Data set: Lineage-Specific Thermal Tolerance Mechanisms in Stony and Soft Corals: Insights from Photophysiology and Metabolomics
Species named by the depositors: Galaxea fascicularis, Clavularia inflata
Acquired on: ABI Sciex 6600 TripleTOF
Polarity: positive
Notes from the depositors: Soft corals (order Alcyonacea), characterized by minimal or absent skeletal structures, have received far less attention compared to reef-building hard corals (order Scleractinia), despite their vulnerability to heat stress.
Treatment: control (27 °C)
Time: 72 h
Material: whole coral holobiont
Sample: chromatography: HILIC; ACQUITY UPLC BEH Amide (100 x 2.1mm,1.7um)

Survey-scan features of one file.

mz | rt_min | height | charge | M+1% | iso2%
337.094 | 3.75 | 2.9e6 | - | - | -
383.327 | 3.75 | 1.4e6 | - | - | -
262.092 | 3.77 | 3.4e6 | - | - | -
402.285 | 3.77 | 1.5e6 | - | - | -
410.232 | 3.77 | 1.1e6 | - | - | -
83.060 | 3.79 | 1.1e7 | - | - | -
162.112 | 3.79 | 6.8e6 | - | - | -
162.058 | 3.79 | 3.7e6 | - | - | -
388.219 | 3.79 | 2.1e6 | - | - | -
152.057 | 3.80 | 2.9e6 | - | - | -
272.113 | 3.80 | 1.6e6 | - | - | -
304.132 | 3.81 | 1.1e7 | 1 | 15 | -
436.327 | 3.81 | 3.8e6 | - | - | -
432.198 | 3.81 | 1.3e6 | - | - | -
114.066 | 3.81 | 1.1e6 | - | - | -
182.115 | 3.82 | 1.8e6 | - | - | -
168.077 | 3.82 | 1.5e6 | - | - | -
204.102 | 3.82 | 1.2e6 | - | - | -
140.082 | 3.83 | 3.5e6 | - | - | -
170.140 | 3.84 | 6.8e6 | - | - | -
100.112 | 3.84 | 6.6e6 | - | - | -
143.129 | 3.84 | 2.5e6 | - | - | -
253.236 | 3.85 | 1.1e6 | - | - | -
184.064 | 3.86 | 1.1e7 | 1 | 8 | -
175.110 | 3.86 | 5.7e6 | - | - | -
212.068 | 3.86 | 5.2e6 | - | - | -
272.080 | 3.86 | 3.4e6 | - | - | -
384.148 | 3.86 | 2.2e6 | - | - | -
398.164 | 3.86 | 2.0e6 | - | - | -
343.245 | 3.86 | 2.0e6 | - | - | -
297.129 | 3.86 | 1.4e6 | - | - | -
313.107 | 3.86 | 1.1e6 | - | - | -
555.484 | 3.86 | 1.0e6 | - | - | -
368.265 | 3.87 | 1.4e7 | 1 | 22 | -
100.112 | 3.87 | 6.5e6 | - | - | -
256.103 | 3.87 | 3.2e6 | 1 | 20 | -
369.199 | 3.87 | 2.2e6 | - | - | -
232.165 | 3.87 | 2.1e6 | - | - | -
114.091 | 3.87 | 1.8e6 | - | - | -
98.097 | 3.87 | 1.4e6 | - | - | -
127.063 | 3.87 | 1.3e6 | - | - | -
102.055 | 3.87 | 1.2e6 | - | - | -
157.108 | 3.88 | 1.2e7 | - | - | -
252.232 | 3.88 | 5.2e6 | - | - | -
337.321 | 3.88 | 4.0e6 | 1 | 35 | -
154.053 | 3.88 | 3.8e6 | - | - | -
128.082 | 3.90 | 1.8e6 | - | - | -
165.077 | 3.90 | 1.0e6 | - | - | -
295.122 | 3.91 | 2.6e6 | 1 | 17 | -
418.182 | 3.91 | 1.3e6 | - | - | -
259.092 | 3.92 | 1.3e6 | - | - | -
226.144 | 3.93 | 5.8e6 | 1 | 12 | -
172.097 | 3.93 | 1.8e6 | - | - | -
227.066 | 3.93 | 1.5e6 | - | - | -
176.074 | 3.93 | 1.2e6 | - | - | -
383.145 | 3.94 | 9.8e6 | - | - | -
397.160 | 3.94 | 9.2e6 | - | - | -
415.171 | 3.94 | 8.8e6 | 1 | 20 | -
429.187 | 3.94 | 5.7e6 | - | - | -
512.335 | 3.94 | 4.3e6 | 1 | 27 | -
400.171 | 3.94 | 4.1e6 | - | - | -
508.193 | 3.94 | 3.5e6 | - | - | -
522.208 | 3.94 | 3.4e6 | 1 | 26 | -
437.153 | 3.94 | 2.8e6 | 1 | 19 | -
351.118 | 3.94 | 2.6e6 | - | - | -
423.137 | 3.94 | 2.3e6 | - | - | -
337.103 | 3.94 | 1.8e6 | - | - | -
321.156 | 3.94 | 1.8e6 | - | - | -
425.203 | 3.94 | 1.3e6 | - | - | -
158.118 | 3.95 | 1.4e7 | 1 | 9 | -
162.055 | 3.95 | 2.5e6 | - | - | -
444.259 | 3.96 | 1.2e6 | - | - | -
197.214 | 3.96 | 1.1e6 | - | - | -
371.196 | 3.97 | 2.3e6 | - | - | -
290.171 | 3.98 | 6.7e6 | 1 | 13 | -
206.025 | 3.98 | 3.3e6 | - | - | -
281.172 | 3.98 | 1.9e6 | - | - | -
229.129 | 3.98 | 1.6e6 | - | - | -
254.161 | 3.98 | 1.3e6 | - | - | -
285.101 | 3.98 | 1.2e6 | - | - | -
236.035 | 3.99 | 1.5e7 | 1 | 8 | 11
365.141 | 3.99 | 9.7e6 | - | - | -
584.195 | 3.99 | 9.7e6 | - | - | -
387.123 | 3.99 | 9.1e6 | 1 | 12 | -
190.051 | 3.99 | 7.5e6 | - | - | -
242.117 | 3.99 | 2.2e6 | - | - | -
478.244 | 3.99 | 1.8e6 | - | - | -
192.123 | 3.99 | 1.1e6 | - | - | -
257.128 | 3.99 | 1.1e6 | - | - | -
226.122 | 3.99 | 1.1e6 | - | - | -
256.132 | 4.01 | 1.2e7 | - | - | -
414.202 | 4.01 | 1.1e7 | - | - | -
355.153 | 4.01 | 5.6e6 | - | - | -
433.108 | 4.01 | 5.1e6 | - | - | -
321.096 | 4.01 | 3.6e6 | - | - | -
377.135 | 4.01 | 3.3e6 | - | - | -
298.080 | 4.01 | 2.8e6 | 1 | 26 | -
296.047 | 4.01 | 2.1e6 | - | - | -
337.074 | 4.01 | 2.1e6 | - | - | -
280.070 | 4.01 | 2.0e6 | - | - | -
328.211 | 4.01 | 1.7e6 | - | - | -
337.201 | 4.01 | 1.5e6 | - | - | -
574.208 | 4.01 | 1.1e6 | - | - | -
384.395 | 4.01 | 1.1e6 | - | - | -
413.170 | 4.01 | 1.1e6 | - | - | -
403.097 | 4.01 | 1.0e6 | - | - | -
144.066 | 4.02 | 1.5e7 | 1 | 9 | -
412.353 | 4.02 | 6.0e6 | 1 | 33 | -
351.300 | 4.02 | 6.0e6 | 1 | 23 | -
176.092 | 4.02 | 4.6e6 | - | - | -
180.063 | 4.02 | 3.7e6 | - | - | -
150.077 | 4.02 | 3.2e6 | - | - | -
374.203 | 4.02 | 2.5e6 | - | - | -
216.134 | 4.02 | 1.3e6 | - | - | -
196.037 | 4.02 | 1.1e6 | - | - | -
239.114 | 4.03 | 1.9e6 | - | - | -
325.187 | 4.04 | 1.3e6 | - | - | -
303.166 | 4.05 | 1.9e6 | - | - | -
114.103 | 4.06 | 1.3e7 | 1 | 7 | 4
112.087 | 4.06 | 9.5e6 | 1 | 5 | -
111.092 | 4.06 | 5.9e6 | - | - | -
343.245 | 4.06 | 5.5e6 | 1 | 14 | -
100.076 | 4.06 | 4.8e6 | - | - | -
380.363 | 4.06 | 3.9e6 | 1 | 30 | -
313.198 | 4.06 | 3.8e6 | - | - | -
72.081 | 4.06 | 2.3e6 | - | - | -
130.086 | 4.06 | 2.2e6 | - | - | -
192.102 | 4.06 | 1.8e6 | - | - | -
153.114 | 4.06 | 1.2e6 | - | - | -
187.108 | 4.06 | 1.1e6 | - | - | -
171.137 | 4.07 | 1.6e7 | 1 | 10 | -
70.065 | 4.07 | 8.0e6 | 1 | 10 | -
433.182 | 4.07 | 6.4e6 | - | - | -
126.103 | 4.07 | 5.0e6 | - | - | -
144.127 | 4.07 | 4.6e6 | - | - | -
447.197 | 4.07 | 4.5e6 | - | - | -
385.180 | 4.07 | 1.8e6 | - | - | -
797.308 | 4.07 | 1.3e6 | - | - | -
324.239 | 4.07 | 1.2e6 | - | - | -
672.261 | 4.07 | 1.1e6 | - | - | -
796.621 | 4.09 | 1.8e6 | - | - | -
168.124 | 4.09 | 1.7e6 | - | - | -
237.079 | 4.09 | 1.2e6 | - | - | -
112.076 | 4.12 | 1.5e6 | - | - | -
448.200 | 4.12 | 1.1e6 | - | - | -
549.219 | 4.13 | 6.0e6 | 1 | 29 | -
541.222 | 4.13 | 4.1e6 | - | - | -
112.051 | 4.13 | 2.0e6 | - | - | -
535.203 | 4.13 | 2.0e6 | - | - | -
114.091 | 4.13 | 1.8e6 | - | - | -
651.250 | 4.13 | 1.7e6 | 1 | 51 | -
424.171 | 4.13 | 1.5e6 | - | - | -
660.251 | 4.13 | 1.1e6 | - | - | -
181.097 | 4.14 | 6.4e6 | - | - | -
122.071 | 4.14 | 5.8e6 | - | - | -
216.098 | 4.14 | 2.0e6 | - | - | -
227.139 | 4.14 | 1.2e6 | - | - | -
93.037 | 4.15 | 1.5e7 | 1 | 4 | 5
214.191 | 4.15 | 4.1e6 | - | - | -
437.323 | 4.16 | 7.9e6 | 1 | 26 | -
633.240 | 4.16 | 1.8e6 | 1 | 39 | -
562.201 | 4.16 | 1.7e6 | - | - | -
430.190 | 4.16 | 1.4e6 | - | - | -
98.097 | 4.17 | 6.6e6 | - | - | -
196.094 | 4.17 | 3.5e6 | - | - | -
225.207 | 4.17 | 2.5e6 | - | - | -
308.064 | 4.17 | 1.2e6 | - | - | -
98.071 | 4.18 | 5.9e6 | - | - | -
176.103 | 4.18 | 5.2e6 | - | - | -
175.110 | 4.18 | 1.3e6 | - | - | -
98.975 | 4.20 | 1.2e7 | - | - | -
215.103 | 4.22 | 5.5e6 | 1 | 9 | -
365.126 | 4.22 | 2.5e6 | - | - | -
259.201 | 4.22 | 1.5e6 | - | - | -
177.066 | 4.23 | 3.4e6 | - | - | -
176.128 | 4.23 | 2.2e6 | - | - | -
244.154 | 4.23 | 1.1e6 | - | - | -
226.144 | 4.24 | 2.3e6 | - | - | -
259.129 | 4.25 | 1.1e7 | 1 | 13 | -
234.149 | 4.25 | 1.0e7 | 1 | 14 | -
126.077 | 4.25 | 7.3e6 | - | - | -
384.176 | 4.25 | 6.7e6 | - | - | -
297.991 | 4.25 | 4.2e6 | - | - | -
414.187 | 4.25 | 2.9e6 | - | - | -
112.062 | 4.25 | 2.6e6 | - | - | -
464.166 | 4.25 | 2.6e6 | - | - | -
315.195 | 4.25 | 1.7e6 | 1 | 27 | -
434.185 | 4.25 | 1.5e6 | - | - | -
167.055 | 4.25 | 1.3e6 | - | - | -
298.188 | 4.25 | 1.1e6 | - | - | -
104.107 | 4.26 | 1.5e7 | 1 | 6 | -
98.975 | 4.26 | 1.3e7 | - | - | -
282.013 | 4.26 | 8.8e6 | 1 | 19 | 16
284.046 | 4.26 | 4.7e6 | - | - | -
307.062 | 4.26 | 4.4e6 | - | - | -
266.036 | 4.26 | 3.1e6 | 1 | 25 | 28
300.024 | 4.26 | 2.5e6 | 1 | 21 | -
398.976 | 4.26 | 1.5e6 | - | - | -
240.987 | 4.26 | 1.3e6 | - | - | -
323.040 | 4.27 | 3.1e6 | - | - | -
309.059 | 4.27 | 1.6e6 | - | - | -
156.102 | 4.27 | 1.5e6 | - | - | -
203.103 | 4.27 | 1.3e6 | - | - | -
382.999 | 4.27 | 1.2e6 | - | - | -
85.028 | 4.28 | 6.4e6 | - | - | -
173.081 | 4.29 | 5.6e6 | - | - | -
167.085 | 4.29 | 5.2e6 | 1 | 15 | -
233.152 | 4.29 | 1.9e6 | - | - | -
173.128 | 4.29 | 1.2e6 | - | - | -
82.065 | 4.30 | 2.7e6 | - | - | -
329.229 | 4.30 | 1.1e6 | - | - | -
168.138 | 4.30 | 1.1e6 | - | - | -
182.079 | 4.31 | 7.0e6 | - | - | -
114.103 | 4.31 | 5.8e6 | - | - | -
319.186 | 4.31 | 5.3e6 | - | - | -
396.358 | 4.31 | 4.8e6 | 1 | 30 | -
393.297 | 4.31 | 4.0e6 | - | - | -
161.094 | 4.31 | 3.8e6 | - | - | -
445.277 | 4.31 | 2.9e6 | - | - | -
198.053 | 4.31 | 2.1e6 | - | - | -
209.139 | 4.31 | 1.9e6 | - | - | -
83.073 | 4.31 | 1.5e6 | - | - | -
214.144 | 4.31 | 1.1e6 | - | - | -
155.082 | 4.32 | 1.5e7 | 1 | 8 | -
204.078 | 4.32 | 2.6e6 | - | - | -
98.096 | 4.34 | 1.4e7 | 1 | 7 | -
124.087 | 4.34 | 3.8e6 | - | - | -
170.129 | 4.34 | 1.3e6 | - | - | -
398.374 | 4.34 | 1.2e6 | - | - | -
83.060 | 4.35 | 8.2e6 | 1 | 6 | -
74.096 | 4.35 | 7.9e6 | - | - | -
73.076 | 4.35 | 1.9e6 | - | - | -
138.066 | 4.35 | 1.3e6 | - | - | -
278.105 | 4.35 | 1.2e6 | - | - | -
159.114 | 4.36 | 3.0e6 | - | - | -
168.069 | 4.36 | 3.0e6 | - | - | -
199.039 | 4.38 | 1.4e6 | - | - | -
159.115 | 4.39 | 8.3e6 | - | - | -
256.085 | 4.39 | 4.9e6 | - | - | -
240.108 | 4.39 | 4.8e6 | 1 | 27 | 13
196.073 | 4.39 | 3.5e6 | - | - | -
337.210 | 4.39 | 3.3e6 | - | - | -
112.112 | 4.39 | 2.7e6 | - | - | -
140.107 | 4.39 | 2.3e6 | - | - | -
216.171 | 4.39 | 2.1e6 | - | - | -
102.055 | 4.39 | 1.9e6 | - | - | -
281.134 | 4.39 | 1.3e6 | - | - | -
258.119 | 4.39 | 1.2e6 | - | - | -
231.181 | 4.39 | 1.0e6 | - | - | -
287.208 | 4.40 | 7.1e6 | - | - | -
166.055 | 4.40 | 2.0e6 | - | - | -
166.086 | 4.41 | 1.5e6 | - | - | -
130.098 | 4.42 | 1.2e7 | 1 | 6 | -
790.313 | 4.42 | 5.8e6 | 1 | 34 | -
804.329 | 4.42 | 4.8e6 | 1 | 47 | -
297.185 | 4.42 | 4.2e6 | - | - | -
94.065 | 4.42 | 2.9e6 | - | - | -
701.264 | 4.42 | 1.7e6 | - | - | -
811.324 | 4.42 | 1.5e6 | - | - | -
70.065 | 4.42 | 1.4e6 | - | - | -
120.081 | 4.42 | 1.3e6 | - | - | -
428.243 | 4.42 | 1.3e6 | - | - | -
579.306 | 4.42 | 1.1e6 | - | - | -
299.200 | 4.42 | 1.0e6 | - | - | -
98.975 | 4.44 | 1.3e7 | - | - | -
112.087 | 4.44 | 3.5e6 | - | - | -
558.229 | 4.44 | 1.9e6 | 1 | 39 | -
410.232 | 4.44 | 1.9e6 | - | - | -
647.256 | 4.44 | 1.7e6 | - | - | -
572.245 | 4.44 | 1.5e6 | - | - | -
525.219 | 4.44 | 1.3e6 | - | - | -
213.146 | 4.44 | 1.1e6 | - | - | -
162.112 | 4.45 | 6.5e6 | - | - | -
126.077 | 4.46 | 5.2e6 | - | - | -
206.077 | 4.46 | 2.1e6 | - | - | -
220.129 | 4.46 | 1.7e6 | - | - | -
330.129 | 4.46 | 1.6e6 | - | - | -
182.066 | 4.47 | 1.1e6 | - | - | -
97.076 | 4.48 | 4.1e6 | - | - | -
115.087 | 4.48 | 3.0e6 | - | - | -
195.124 | 4.48 | 2.5e6 | - | - | -
298.977 | 4.48 | 1.2e6 | - | - | -
82.998 | 4.48 | 1.1e6 | - | - | -
141.066 | 4.49 | 9.9e6 | - | - | -
142.123 | 4.49 | 1.0e6 | - | - | -
119.090 | 4.50 | 4.9e6 | - | - | -
202.155 | 4.50 | 2.3e6 | - | - | -
273.192 | 4.50 | 2.2e6 | - | - | -
154.084 | 4.50 | 1.2e6 | - | - | -
145.099 | 4.51 | 8.1e6 | - | - | -
301.212 | 4.51 | 4.7e6 | - | - | -
325.152 | 4.51 | 2.7e6 | - | - | -
298.223 | 4.51 | 1.6e6 | - | - | -
323.194 | 4.51 | 1.4e6 | - | - | -
182.058 | 4.52 | 1.4e7 | - | - | -
226.092 | 4.52 | 1.4e7 | 1 | 14 | 12
242.070 | 4.52 | 1.4e7 | 1 | 9 | -
183.061 | 4.52 | 9.7e6 | - | - | -
77.042 | 4.52 | 3.6e6 | - | - | -
267.119 | 4.52 | 2.8e6 | 1 | 30 | -
281.029 | 4.52 | 2.7e6 | - | - | -
384.082 | 4.52 | 2.7e6 | - | - | -
244.103 | 4.52 | 2.6e6 | - | - | -
255.980 | 4.52 | 1.6e6 | - | - | -
369.187 | 4.52 | 1.6e6 | - | - | -
156.042 | 4.52 | 1.5e6 | - | - | -
184.057 | 4.52 | 1.4e6 | - | - | -
358.066 | 4.52 | 1.3e6 | - | - | -
368.104 | 4.52 | 1.2e6 | - | - | -
249.181 | 4.52 | 1.2e6 | - | - | -
140.068 | 4.54 | 6.8e6 | - | - | -
126.022 | 4.54 | 5.2e6 | - | - | -
216.054 | 4.54 | 4.7e6 | - | - | -
200.077 | 4.54 | 4.5e6 | 1 | 12 | 17
235.165 | 4.54 | 2.8e6 | - | - | -
412.353 | 4.55 | 2.7e6 | 1 | 25 | -
297.185 | 4.55 | 1.8e6 | - | - | -
339.017 | 4.55 | 1.1e6 | - | - | -
166.051 | 4.56 | 9.9e6 | 1 | 13 | -
262.038 | 4.56 | 3.4e6 | - | - | -
300.024 | 4.56 | 3.4e6 | - | - | -
223.041 | 4.56 | 2.9e6 | - | - | -
274.975 | 4.56 | 1.7e6 | - | - | -
239.019 | 4.56 | 1.2e6 | - | - | -
282.013 | 4.57 | 1.3e7 | 1 | 22 | 15
84.081 | 4.57 | 7.9e6 | - | - | -
297.991 | 4.57 | 6.2e6 | - | - | -
146.081 | 4.57 | 5.6e6 | - | - | -
307.062 | 4.57 | 5.5e6 | 1 | 34 | 28
266.036 | 4.57 | 4.5e6 | 1 | 25 | 23
256.964 | 4.57 | 3.7e6 | - | - | -
143.995 | 4.57 | 2.1e6 | - | - | -
240.987 | 4.57 | 1.9e6 | - | - | -
78.037 | 4.57 | 1.4e6 | - | - | -
267.049 | 4.57 | 1.4e6 | - | - | -
243.037 | 4.57 | 1.1e6 | - | - | -
101.008 | 4.57 | 1.0e6 | - | - | -
158.012 | 4.58 | 1.4e7 | - | - | -
284.046 | 4.58 | 6.4e6 | 1 | 28 | 31
240.003 | 4.58 | 5.7e6 | 1 | 16 | 17
125.025 | 4.58 | 5.2e6 | - | - | -
265.052 | 4.58 | 4.4e6 | - | - | -
322.990 | 4.58 | 3.3e6 | 1 | 22 | 16
382.998 | 4.58 | 2.5e6 | 1 | 26 | 28
176.092 | 4.58 | 1.8e6 | - | - | -
338.967 | 4.58 | 1.7e6 | - | - | -
340.988 | 4.58 | 1.7e6 | - | - | -
225.039 | 4.58 | 1.0e6 | - | - | -
283.000 | 4.58 | 1.0e6 | - | - | -
197.992 | 4.59 | 3.4e6 | - | - | -
440.003 | 4.59 | 2.2e6 | 1 | 37 | -
292.048 | 4.59 | 1.3e6 | - | - | -
184.045 | 4.59 | 1.2e6 | - | - | -
247.201 | 4.60 | 4.0e6 | 1 | 12 | -
323.040 | 4.60 | 3.9e6 | 1 | 25 | -
398.976 | 4.60 | 2.9e6 | 1 | 28 | -
160.045 | 4.61 | 3.8e6 | - | - | -
242.036 | 4.61 | 3.3e6 | - | - | -
258.997 | 4.61 | 2.2e6 | 1 | 21 | -
200.025 | 4.61 | 2.1e6 | - | - | -
424.025 | 4.61 | 1.8e6 | - | - | -
382.015 | 4.61 | 1.4e6 | - | - | -
185.021 | 4.61 | 1.1e6 | - | - | -
144.033 | 4.62 | 6.4e6 | 1 | 5 | -
143.035 | 4.62 | 5.2e6 | - | - | -
224.025 | 4.62 | 1.2e6 | - | - | -
168.052 | 4.62 | 1.2e6 | - | - | -
97.991 | 4.63 | 2.8e6 | - | - | -
258.013 | 4.63 | 2.3e6 | - | - | -
116.986 | 4.63 | 1.7e6 | - | - | -
86.097 | 4.63 | 1.4e6 | - | - | -
185.059 | 4.63 | 1.3e6 | - | - | -
266.053 | 4.63 | 1.1e6 | - | - | -
356.966 | 4.63 | 1.1e6 | - | - | -
104.102 | 4.65 | 8.0e6 | - | - | -
139.018 | 4.65 | 1.1e6 | - | - | -
152.071 | 4.65 | 1.1e6 | - | - | -
179.005 | 4.66 | 1.3e7 | 1 | 6 | -
182.079 | 4.66 | 5.5e6 | - | - | -
258.065 | 4.66 | 3.9e6 | - | - | -
242.087 | 4.66 | 3.7e6 | 1 | 15 | -
263.196 | 4.66 | 2.2e6 | - | - | -
283.114 | 4.66 | 1.2e6 | - | - | -
400.076 | 4.66 | 1.1e6 | - | - | -
142.086 | 4.67 | 3.5e6 | - | - | -
98.096 | 4.68 | 1.6e6 | - | - | -
398.374 | 4.68 | 1.5e6 | - | - | -
272.197 | 4.70 | 3.3e6 | - | - | -
155.982 | 4.70 | 1.1e6 | - | - | -
104.112 | 4.73 | 5.4e6 | - | - | -
97.076 | 4.73 | 3.4e6 | - | - | -
148.097 | 4.75 | 3.6e6 | - | - | -
174.103 | 4.75 | 1.0e6 | - | - | -
83.060 | 4.76 | 6.9e6 | 1 | 4 | -
126.077 | 4.76 | 5.0e6 | - | - | -
405.150 | 4.76 | 1.6e6 | - | - | -
99.067 | 4.76 | 1.1e6 | - | - | -
104.112 | 4.77 | 3.4e6 | - | - | -
104.114 | 4.77 | 1.9e6 | - | - | -
203.103 | 4.77 | 1.1e6 | - | - | -
